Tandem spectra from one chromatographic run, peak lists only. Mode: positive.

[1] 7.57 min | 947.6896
487.3327; 3 / 600.4039; 11 / 622.3505; 6 / 622.3956; 100 / 623.3873; 12 / 624.4015; 9

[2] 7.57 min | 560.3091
60.0467; 3 / 282.2821; 12 / 300.2995; 18 / 318.3022; 31 / 318.3194; 8 / 480.3454; 100 / 489.3726; 3 / 542.3008; 7 / 547.3632; 17

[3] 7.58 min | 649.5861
149.0950; 3 / 307.2625; 53 / 324.2899; 100 / 325.2954; 6 / 445.1654; 4 / 632.4169; 3

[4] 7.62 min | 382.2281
94.0629; 38 / 124.9925; 6 / 136.1061; 12 / 210.0789; 8 / 214.0978; 23 / 256.1445; 33 / 298.1902; 61 / 318.2016; 19 / 336.2084; 100 / 340.2390; 22

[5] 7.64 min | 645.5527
320.2548; 74 / 346.2707; 5 / 347.2719; 9 / 348.2849; 100 / 349.2914; 17

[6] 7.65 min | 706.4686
73.0280; 9 / 247.2105; 12 / 259.1672; 100 / 297.1897; 10 / 339.2357; 27 / 381.2700; 20 / 381.2854; 46 / 381.3003; 14 / 409.1859; 16 / 706.4672; 76

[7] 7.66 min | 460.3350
80.0514; 6 / 94.0671; 8 / 213.1078; 12 / 236.1523; 11 / 255.1488; 23 / 297.1921; 37 / 339.2401; 27 / 339.2589; 8 / 381.2887; 100 / 442.3760; 11

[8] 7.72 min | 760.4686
133.1032; 7 / 307.2630; 32 / 324.2672; 22 / 324.2908; 100 / 324.3105; 22 / 401.3612; 49 / 665.6254; 48 / 707.4629; 16

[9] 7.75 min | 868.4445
80.0498; 10 / 209.0787; 10 / 319.0930; 38 / 351.1252; 100 / 425.2029; 12 / 453.1876; 66 / 571.3206; 26 / 572.3442; 16 / 717.3671; 18 / 868.4324; 14

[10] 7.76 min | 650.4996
95.0874; 1 / 100.1141; 6 / 151.1120; 1 / 324.2805; 12 / 325.2943; 12 / 353.1459; 2 / 650.4948; 100

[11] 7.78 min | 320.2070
75.0254; 5 / 104.9814; 6 / 118.9960; 17 / 121.0136; 72 / 137.0040; 4 / 203.0918; 27 / 203.1127; 4 / 274.1910; 9 / 274.2105; 12 / 285.1673; 100

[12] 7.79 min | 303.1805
71.0860; 4 / 95.0879; 5 / 104.9834; 15 / 118.9966; 44 / 121.0141; 100 / 203.0923; 48 / 285.1682; 22 / 303.1794; 15

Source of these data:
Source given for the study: unidentified soil organisms
MS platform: TripleTOF 5600
Material: soil
Method: positive mode, TripleTOF 5600
Project: Nitrogen deposition soil samples
Repository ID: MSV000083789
